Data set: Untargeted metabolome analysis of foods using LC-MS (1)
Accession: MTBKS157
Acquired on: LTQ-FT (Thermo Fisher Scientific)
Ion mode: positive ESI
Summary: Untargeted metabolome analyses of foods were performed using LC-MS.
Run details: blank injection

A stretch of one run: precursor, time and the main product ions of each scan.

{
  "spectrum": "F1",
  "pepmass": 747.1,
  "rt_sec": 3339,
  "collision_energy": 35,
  "mzs": [692.8,714.9],
  "intensities": [32,100]
}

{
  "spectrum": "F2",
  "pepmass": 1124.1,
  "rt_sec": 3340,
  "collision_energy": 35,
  "mzs": [838.1,992.3],
  "intensities": [81,100]
}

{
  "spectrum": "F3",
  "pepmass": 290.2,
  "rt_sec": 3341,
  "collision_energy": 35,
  "mzs": [111.1,137.2,160.6,165.2,201.2,226.7,227.3,254.4,255.2,272.6,273.2],
  "intensities": [10,11,22,12,8,12,16,13,18,100,64]
}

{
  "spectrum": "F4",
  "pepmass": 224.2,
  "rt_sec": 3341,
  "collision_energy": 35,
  "mzs": [165.1,183.0,193.1,200.9,206.2,207.1],
  "intensities": [6,100,3,11,12,52]
}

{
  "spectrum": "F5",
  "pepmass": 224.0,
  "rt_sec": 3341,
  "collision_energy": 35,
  "mzs": [136.8,178.2,182.9,206.0,207.2],
  "intensities": [11,7,100,9,42]
}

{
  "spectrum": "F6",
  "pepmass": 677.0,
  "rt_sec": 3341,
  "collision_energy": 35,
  "mzs": [541.9,568.5,635.4,638.7,650.5,659.8],
  "intensities": [19,37,54,100,74,87]
}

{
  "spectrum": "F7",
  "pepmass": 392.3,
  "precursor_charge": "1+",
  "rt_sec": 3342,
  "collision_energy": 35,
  "mzs": [149.0,155.1,167.1,168.0,199.2,228.6,241.2,261.7,279.2,280.0,331.4,344.9,356.9,373.6],
  "intensities": [100,39,30,32,49,29,42,25,51,61,38,66,64,24]
}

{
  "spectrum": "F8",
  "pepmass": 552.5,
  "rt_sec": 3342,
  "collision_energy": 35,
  "mzs": [244.9,248.9,424.2,469.4,494.1,510.4,534.3],
  "intensities": [28,24,30,100,37,29,29]
}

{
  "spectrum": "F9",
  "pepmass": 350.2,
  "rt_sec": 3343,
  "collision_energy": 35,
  "mzs": [134.2,147.3,233.4,266.1,301.2,303.9,319.1,332.3,341.0],
  "intensities": [27,81,51,100,30,32,31,61,66]
}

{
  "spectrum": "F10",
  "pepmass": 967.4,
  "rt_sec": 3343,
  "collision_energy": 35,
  "mzs": [631.2,690.7,939.3],
  "intensities": [89,64,100]
}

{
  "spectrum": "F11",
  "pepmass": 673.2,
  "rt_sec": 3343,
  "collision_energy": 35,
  "mzs": [247.5,369.8,662.0],
  "intensities": [20,17,100]
}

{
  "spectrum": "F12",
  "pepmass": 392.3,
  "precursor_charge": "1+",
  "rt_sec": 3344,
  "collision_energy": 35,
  "mzs": [139.9,148.9,150.0,166.9,167.9,219.1,261.3,262.1,273.3,278.9,279.9,355.3,357.3,375.4],
  "intensities": [17,100,41,52,38,18,17,17,32,57,32,16,17,45]
}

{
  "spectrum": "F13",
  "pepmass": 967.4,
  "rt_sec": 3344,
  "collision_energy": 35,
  "mzs": [395.5,406.9,604.0,833.3,846.0,899.8,957.9],
  "intensities": [26,44,47,100,56,52,56]
}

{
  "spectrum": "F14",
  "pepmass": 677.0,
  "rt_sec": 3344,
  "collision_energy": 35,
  "mzs": [419.3,540.9,547.0,618.0,624.2,641.1,649.6,658.4,668.8],
  "intensities": [14,100,95,23,75,41,48,27,94]
}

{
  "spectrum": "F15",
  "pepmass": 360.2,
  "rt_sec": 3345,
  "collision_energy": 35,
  "mzs": [179.1,200.0,253.4,254.6,275.1,284.3,307.6,313.7,324.6,329.2,342.1,343.2,349.9,360.1],
  "intensities": [24,28,47,36,34,51,42,27,23,48,100,82,21,34]
}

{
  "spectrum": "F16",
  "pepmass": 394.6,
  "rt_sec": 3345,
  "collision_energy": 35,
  "mzs": [149.0,239.4,262.6,281.0,319.3,357.4,358.4,377.4],
  "intensities": [18,24,47,16,70,100,21,37]
}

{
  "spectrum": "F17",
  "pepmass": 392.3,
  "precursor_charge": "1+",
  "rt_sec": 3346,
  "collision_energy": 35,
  "mzs": [148.9,150.1,167.0,167.9,260.8,268.4,278.9,279.8,294.8,323.2,343.1,346.9,357.1,374.4],
  "intensities": [100,66,25,23,49,22,56,75,28,29,39,24,32,79]
}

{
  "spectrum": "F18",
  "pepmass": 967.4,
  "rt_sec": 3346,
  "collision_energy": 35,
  "mzs": [342.6,938.6],
  "intensities": [100,74]
}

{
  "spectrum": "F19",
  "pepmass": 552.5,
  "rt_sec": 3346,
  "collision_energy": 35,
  "mzs": [182.0,237.4,247.7,411.2,475.8,490.1,506.4,511.2,549.4],
  "intensities": [50,24,54,39,100,55,44,34,24]
}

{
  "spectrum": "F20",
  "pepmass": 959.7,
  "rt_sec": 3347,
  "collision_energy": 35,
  "mzs": [261.1,421.6,486.5,624.1,641.7,884.9,915.7],
  "intensities": [63,36,14,22,92,25,100]
}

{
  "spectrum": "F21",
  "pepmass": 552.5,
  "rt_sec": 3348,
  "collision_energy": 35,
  "mzs": [150.3,384.0,535.1],
  "intensities": [24,42,100]
}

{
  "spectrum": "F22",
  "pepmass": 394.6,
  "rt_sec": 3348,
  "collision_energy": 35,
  "mzs": [185.3,224.0,259.2,280.2,289.0,295.1,311.2,345.1,353.3,376.8,377.5],
  "intensities": [18,52,58,38,59,37,63,59,71,100,37]
}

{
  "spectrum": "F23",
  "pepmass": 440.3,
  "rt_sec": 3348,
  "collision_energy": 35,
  "mzs": [133.0,182.2,216.3,251.2,284.3,381.1,395.0,421.9,431.4],
  "intensities": [14,39,17,13,37,17,73,68,100]
}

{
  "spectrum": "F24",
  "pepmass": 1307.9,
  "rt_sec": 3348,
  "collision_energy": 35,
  "mzs": [359.0,620.6,785.6,869.8],
  "intensities": [100,92,88,71]
}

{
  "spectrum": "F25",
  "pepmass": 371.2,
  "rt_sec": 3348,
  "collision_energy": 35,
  "mzs": [128.9,169.0,202.9,227.2,240.2,258.9,277.0,284.2,329.2,330.1,333.4,335.2,350.4,353.2],
  "intensities": [12,9,11,8,9,14,8,24,6,18,6,29,16,100]
}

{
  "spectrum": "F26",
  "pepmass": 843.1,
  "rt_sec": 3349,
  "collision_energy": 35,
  "mzs": [371.8,488.7,696.1],
  "intensities": [79,100,41]
}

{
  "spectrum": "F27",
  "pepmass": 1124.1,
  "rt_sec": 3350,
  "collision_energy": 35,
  "mzs": [972.6],
  "intensities": [100]
}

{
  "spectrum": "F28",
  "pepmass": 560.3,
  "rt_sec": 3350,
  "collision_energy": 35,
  "mzs": [471.3,500.3,514.7,518.7,524.1,532.1,542.2,542.9],
  "intensities": [23,19,61,20,18,100,25,17]
}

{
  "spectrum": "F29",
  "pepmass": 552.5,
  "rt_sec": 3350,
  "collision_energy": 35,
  "mzs": [148.2,448.0,511.0,535.1,537.4],
  "intensities": [20,100,37,52,77]
}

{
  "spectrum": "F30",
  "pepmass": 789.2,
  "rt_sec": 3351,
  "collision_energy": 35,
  "mzs": [217.5,371.5,523.6,571.1,603.3,639.1,734.6],
  "intensities": [23,21,14,29,100,31,49]
}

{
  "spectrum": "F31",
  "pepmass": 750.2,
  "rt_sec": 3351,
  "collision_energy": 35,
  "mzs": [503.9],
  "intensities": [100]
}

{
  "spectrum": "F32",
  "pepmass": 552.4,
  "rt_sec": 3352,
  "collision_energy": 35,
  "mzs": [458.2,506.5],
  "intensities": [100,34]
}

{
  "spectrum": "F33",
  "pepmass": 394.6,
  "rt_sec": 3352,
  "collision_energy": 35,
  "mzs": [197.0,235.3,237.1,261.5,293.1,307.7,341.4,345.1,350.2,362.9,375.9,377.4,386.4],
  "intensities": [60,24,44,23,86,32,43,17,23,71,100,100,23]
}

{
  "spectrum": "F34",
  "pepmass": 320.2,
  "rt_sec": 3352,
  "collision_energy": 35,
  "mzs": [98.0,150.9,154.8,198.9,211.1,240.9,271.4,284.5,289.0,290.2,301.8,303.0],
  "intensities": [30,25,22,45,32,30,47,61,100,29,50,67]
}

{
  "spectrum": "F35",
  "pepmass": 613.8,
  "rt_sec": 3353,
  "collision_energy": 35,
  "mzs": [332.1],
  "intensities": [100]
}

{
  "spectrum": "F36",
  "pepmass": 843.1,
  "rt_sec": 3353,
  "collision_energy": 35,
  "mzs": [783.1,825.7],
  "intensities": [54,100]
}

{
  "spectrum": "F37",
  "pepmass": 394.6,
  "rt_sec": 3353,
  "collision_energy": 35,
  "mzs": [139.1,160.0,193.7,219.2,251.3,287.1,306.3,307.1,314.3,334.2,336.7,337.5,376.7,377.5],
  "intensities": [8,19,22,12,63,13,9,24,24,24,8,15,100,60]
}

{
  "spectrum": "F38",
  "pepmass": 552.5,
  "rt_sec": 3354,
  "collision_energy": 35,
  "mzs": [459.8,534.7,535.3],
  "intensities": [100,56,55]
}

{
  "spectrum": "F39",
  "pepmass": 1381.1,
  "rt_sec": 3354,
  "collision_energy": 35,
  "mzs": [1054.2],
  "intensities": [100]
}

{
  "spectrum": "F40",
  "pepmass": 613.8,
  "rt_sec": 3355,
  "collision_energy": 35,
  "mzs": [232.4,511.5,567.9,595.9],
  "intensities": [14,27,15,100]
}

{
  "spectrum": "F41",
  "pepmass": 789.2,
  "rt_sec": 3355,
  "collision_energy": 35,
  "mzs": [209.6,433.9,479.9,530.8,545.3,691.0,761.2],
  "intensities": [31,41,29,18,26,63,100]
}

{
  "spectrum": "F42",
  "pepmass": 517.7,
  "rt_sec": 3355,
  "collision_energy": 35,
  "mzs": [221.3,266.4,460.8,481.8,499.5,500.2,508.1],
  "intensities": [69,59,36,78,100,19,27]
}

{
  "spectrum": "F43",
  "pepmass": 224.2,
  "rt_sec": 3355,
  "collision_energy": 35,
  "mzs": [182.9,188.2,194.9,203.4,204.0,206.1,207.1,208.1],
  "intensities": [85,6,3,10,4,16,100,8]
}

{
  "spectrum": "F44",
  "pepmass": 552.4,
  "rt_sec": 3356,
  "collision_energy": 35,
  "mzs": [296.8,533.7,535.1],
  "intensities": [100,32,77]
}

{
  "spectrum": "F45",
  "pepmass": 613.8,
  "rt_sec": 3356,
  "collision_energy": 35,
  "mzs": [247.5,541.2,555.6,573.7,577.0,596.0],
  "intensities": [62,44,100,32,84,73]
}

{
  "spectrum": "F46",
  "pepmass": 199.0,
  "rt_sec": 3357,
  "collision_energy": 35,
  "mzs": [71.7,83.0,86.2,93.0,94.9,97.0,98.1,98.9,111.1,121.3,153.0,158.0,181.1],
  "intensities": [8,16,7,8,21,8,18,6,18,32,9,100,24]
}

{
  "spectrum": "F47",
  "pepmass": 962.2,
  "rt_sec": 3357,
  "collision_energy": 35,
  "mzs": [944.5],
  "intensities": [100]
}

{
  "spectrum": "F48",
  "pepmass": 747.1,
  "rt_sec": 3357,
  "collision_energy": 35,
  "mzs": [306.6,728.2],
  "intensities": [100,25]
}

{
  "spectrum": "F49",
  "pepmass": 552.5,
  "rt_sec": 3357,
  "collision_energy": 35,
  "mzs": [493.9,495.3,533.9,534.8],
  "intensities": [100,35,64,56]
}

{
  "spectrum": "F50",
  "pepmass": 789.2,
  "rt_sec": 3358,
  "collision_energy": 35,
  "mzs": [316.8,536.7,603.3,603.9,651.0,731.1,742.6,771.5,780.5],
  "intensities": [40,33,60,27,59,81,52,100,28]
}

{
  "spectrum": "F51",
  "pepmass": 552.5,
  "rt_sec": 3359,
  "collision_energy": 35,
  "mzs": [221.4,299.3,390.2,427.1,490.4,505.9,511.1,515.7,520.9,522.7,534.1,534.8,546.3,552.3],
  "intensities": [19,15,27,43,30,23,43,35,27,46,23,27,74,100]
}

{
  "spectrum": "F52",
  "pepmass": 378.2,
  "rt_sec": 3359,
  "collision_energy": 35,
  "mzs": [119.2,137.0,144.9,169.1,177.3,181.1,216.2,245.0,271.0,288.8,333.2,342.6,360.5,361.3],
  "intensities": [14,11,18,15,10,13,21,13,24,32,12,12,92,100]
}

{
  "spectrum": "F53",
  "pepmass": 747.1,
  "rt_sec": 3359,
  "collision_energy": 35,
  "mzs": [353.2,503.0],
  "intensities": [100,76]
}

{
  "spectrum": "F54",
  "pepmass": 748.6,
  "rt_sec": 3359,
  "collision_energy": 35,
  "mzs": [215.2,611.1,644.5,676.1,730.0,740.6],
  "intensities": [44,60,64,50,100,87]
}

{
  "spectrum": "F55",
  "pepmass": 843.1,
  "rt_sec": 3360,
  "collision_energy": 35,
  "mzs": [271.4],
  "intensities": [100]
}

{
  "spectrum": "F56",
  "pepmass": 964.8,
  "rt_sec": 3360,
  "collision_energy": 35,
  "mzs": [929.6],
  "intensities": [100]
}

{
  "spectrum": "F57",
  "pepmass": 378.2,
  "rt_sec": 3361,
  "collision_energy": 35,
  "mzs": [128.9,139.5,167.0,169.1,216.6,299.1,312.4,319.1,328.6,335.3,342.9,350.3,357.5,360.9],
  "intensities": [21,13,42,20,41,54,19,28,24,31,37,26,13,100]
}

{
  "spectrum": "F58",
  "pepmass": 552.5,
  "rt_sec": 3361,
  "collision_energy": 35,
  "mzs": [280.6,439.7,508.6,535.6,550.9],
  "intensities": [85,100,45,64,55]
}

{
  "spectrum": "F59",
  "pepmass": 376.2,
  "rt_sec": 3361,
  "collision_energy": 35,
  "mzs": [136.9,162.9,173.1,287.2,313.0,325.5,326.7,327.5,329.8,332.2,341.0,348.1,358.9,375.9],
  "intensities": [7,11,24,9,8,9,44,7,10,6,66,7,100,9]
}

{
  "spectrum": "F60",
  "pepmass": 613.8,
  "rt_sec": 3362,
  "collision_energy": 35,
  "mzs": [194.0,284.8,308.5,320.6,489.8,537.9],
  "intensities": [62,89,100,88,95,32]
}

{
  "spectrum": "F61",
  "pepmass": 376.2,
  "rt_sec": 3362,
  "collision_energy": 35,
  "mzs": [126.7,156.7,238.8,245.1,247.5,254.9,309.1,322.8,327.0,334.9,340.4,341.2,358.4,359.2],
  "intensities": [22,14,19,15,14,12,28,16,18,33,76,32,100,16]
}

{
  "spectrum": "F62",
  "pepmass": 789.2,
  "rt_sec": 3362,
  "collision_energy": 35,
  "mzs": [771.1],
  "intensities": [100]
}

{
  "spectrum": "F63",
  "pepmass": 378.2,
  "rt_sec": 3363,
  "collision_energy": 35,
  "mzs": [155.1,209.3,210.8,214.9,216.4,234.7,289.1,304.4,329.2,334.8,342.8,360.0,361.0,363.4],
  "intensities": [15,12,13,12,28,37,33,19,47,15,19,62,100,12]
}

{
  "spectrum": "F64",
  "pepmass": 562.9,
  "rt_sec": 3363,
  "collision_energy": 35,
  "mzs": [215.3,256.9,267.1,279.3,321.1,386.3,481.9,500.0,544.6],
  "intensities": [32,79,41,55,29,100,41,43,67]
}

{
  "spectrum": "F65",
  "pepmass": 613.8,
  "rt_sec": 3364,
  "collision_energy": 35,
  "mzs": [268.4,505.4,525.0,550.2,575.7,597.0],
  "intensities": [61,100,44,86,98,96]
}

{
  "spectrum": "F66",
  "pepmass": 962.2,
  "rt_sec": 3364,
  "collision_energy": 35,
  "mzs": [905.5],
  "intensities": [100]
}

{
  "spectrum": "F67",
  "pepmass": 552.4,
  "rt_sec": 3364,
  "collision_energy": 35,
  "mzs": [171.6,428.5,489.2,534.5,535.4],
  "intensities": [49,33,100,77,44]
}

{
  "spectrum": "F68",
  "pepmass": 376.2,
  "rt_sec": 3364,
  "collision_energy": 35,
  "mzs": [121.1,156.7,167.1,169.2,305.2,313.2,325.2,327.1,330.1,334.9,341.0,345.2,358.1,359.0],
  "intensities": [8,45,19,17,15,7,19,35,9,34,100,7,72,81]
}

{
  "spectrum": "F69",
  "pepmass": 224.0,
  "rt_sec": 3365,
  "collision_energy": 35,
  "mzs": [131.0,159.8,182.9,200.7,207.0,208.1],
  "intensities": [5,3,100,9,27,7]
}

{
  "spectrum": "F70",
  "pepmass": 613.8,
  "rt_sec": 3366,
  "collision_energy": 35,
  "mzs": [335.3,517.1,569.3],
  "intensities": [100,24,22]
}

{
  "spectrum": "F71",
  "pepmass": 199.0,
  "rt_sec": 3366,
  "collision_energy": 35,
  "mzs": [80.8,83.1,96.0,96.7,100.0,108.0,111.1,124.7,135.0,139.0,157.6,164.2,168.4,181.0],
  "intensities": [16,28,9,8,18,10,33,13,9,32,32,9,21,100]
}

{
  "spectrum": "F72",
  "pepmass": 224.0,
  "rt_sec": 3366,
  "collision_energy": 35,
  "mzs": [175.9,182.9,200.9,206.3,207.1,208.2],
  "intensities": [5,100,4,8,24,4]
}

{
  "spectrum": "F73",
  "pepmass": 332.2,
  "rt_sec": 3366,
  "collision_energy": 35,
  "mzs": [197.2,241.5,251.0,255.1,269.2,314.0,315.2],
  "intensities": [19,15,32,34,26,42,100]
}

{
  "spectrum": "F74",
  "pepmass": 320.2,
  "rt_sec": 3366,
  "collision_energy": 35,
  "mzs": [151.1,165.2,167.0,185.0,203.2,222.2,231.2,271.2,279.0,284.8,290.4,301.9,303.0,320.3],
  "intensities": [14,16,28,47,16,22,29,66,25,78,30,52,100,27]
}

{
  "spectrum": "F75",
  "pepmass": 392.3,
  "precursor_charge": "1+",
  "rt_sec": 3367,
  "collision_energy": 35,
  "mzs": [149.0,150.2,167.8,242.4,261.3,279.8,285.3,325.3,339.3,351.2,374.0,374.8,390.4,392.0],
  "intensities": [100,44,14,13,43,21,13,15,32,13,31,37,31,40]
}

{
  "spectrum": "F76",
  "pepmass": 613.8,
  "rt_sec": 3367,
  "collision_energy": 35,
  "mzs": [292.9,358.1,365.4,503.2,577.7,581.1,585.6,595.3],
  "intensities": [16,25,22,48,100,11,11,24]
}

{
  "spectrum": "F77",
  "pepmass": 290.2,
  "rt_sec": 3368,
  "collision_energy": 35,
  "mzs": [155.0,159.1,161.1,193.3,210.8,227.0,233.8,245.1,249.2,249.9,254.9,271.8,272.9,280.7],
  "intensities": [14,3,5,3,5,3,9,20,3,2,26,5,100,17]
}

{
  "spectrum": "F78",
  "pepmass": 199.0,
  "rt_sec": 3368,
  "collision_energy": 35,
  "mzs": [82.7,92.9,94.9,96.1,96.8,98.0,111.0,153.1,158.0,181.1],
  "intensities": [12,11,25,29,11,13,48,16,100,18]
}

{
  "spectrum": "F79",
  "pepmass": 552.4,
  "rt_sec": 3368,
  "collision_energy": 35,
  "mzs": [306.8,439.2,492.5,535.6],
  "intensities": [47,64,100,87]
}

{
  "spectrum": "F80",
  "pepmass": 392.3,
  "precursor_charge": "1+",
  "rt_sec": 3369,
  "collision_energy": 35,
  "mzs": [101.8,149.0,150.1,153.0,167.1,192.8,223.3,259.8,260.7,261.8,280.1,303.1,339.0,357.0],
  "intensities": [12,100,91,10,22,39,22,18,44,13,96,60,10,33]
}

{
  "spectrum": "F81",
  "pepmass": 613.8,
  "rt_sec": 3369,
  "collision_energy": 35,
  "mzs": [464.0,479.5,498.4,507.0,542.9,553.7,568.3,569.1,586.8,595.3,596.2,598.9,604.6],
  "intensities": [76,80,100,26,28,62,39,55,18,16,40,28,83]
}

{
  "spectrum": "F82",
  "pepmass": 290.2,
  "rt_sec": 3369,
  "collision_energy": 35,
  "mzs": [122.9,137.2,165.1,166.0,174.7,181.2,237.2,244.3,255.1,259.2,271.5,273.0],
  "intensities": [11,11,8,6,13,10,10,11,22,11,29,100]
}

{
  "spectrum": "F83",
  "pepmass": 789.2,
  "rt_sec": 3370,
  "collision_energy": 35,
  "mzs": [551.0,603.4],
  "intensities": [100,30]
}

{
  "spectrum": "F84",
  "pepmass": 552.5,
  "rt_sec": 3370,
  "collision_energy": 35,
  "mzs": [492.8,498.8,503.6,506.3,511.7,535.2,542.9],
  "intensities": [56,70,100,70,40,73,60]
}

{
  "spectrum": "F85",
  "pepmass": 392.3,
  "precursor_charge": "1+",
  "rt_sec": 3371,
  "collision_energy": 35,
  "mzs": [149.1,150.1,195.1,235.5,260.0,260.6,261.6,279.2,287.9,333.5,343.3,356.1],
  "intensities": [27,20,37,16,55,24,79,29,14,12,100,23]
}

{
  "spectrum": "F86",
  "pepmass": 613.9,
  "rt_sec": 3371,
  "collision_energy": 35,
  "mzs": [156.3,367.2,422.5],
  "intensities": [64,68,100]
}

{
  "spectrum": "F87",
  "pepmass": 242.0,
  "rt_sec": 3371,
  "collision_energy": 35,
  "mzs": [200.9,206.3,224.2,225.2],
  "intensities": [100,15,50,10]
}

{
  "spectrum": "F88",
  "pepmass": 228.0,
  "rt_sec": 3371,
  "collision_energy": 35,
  "mzs": [121.2,186.9,208.9,210.1],
  "intensities": [34,100,33,15]
}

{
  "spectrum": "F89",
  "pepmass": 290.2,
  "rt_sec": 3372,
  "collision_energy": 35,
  "mzs": [95.0,159.3,165.0,177.0,220.1,245.0,255.2,271.9,273.0],
  "intensities": [14,14,7,19,11,9,27,29,100]
}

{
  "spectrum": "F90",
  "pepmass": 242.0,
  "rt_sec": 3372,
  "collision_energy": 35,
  "mzs": [170.1,196.0,200.9,225.1],
  "intensities": [17,64,100,14]
}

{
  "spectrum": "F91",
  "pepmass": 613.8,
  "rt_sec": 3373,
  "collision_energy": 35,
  "mzs": [356.0,357.1,545.9,560.4,599.7],
  "intensities": [12,22,8,23,100]
}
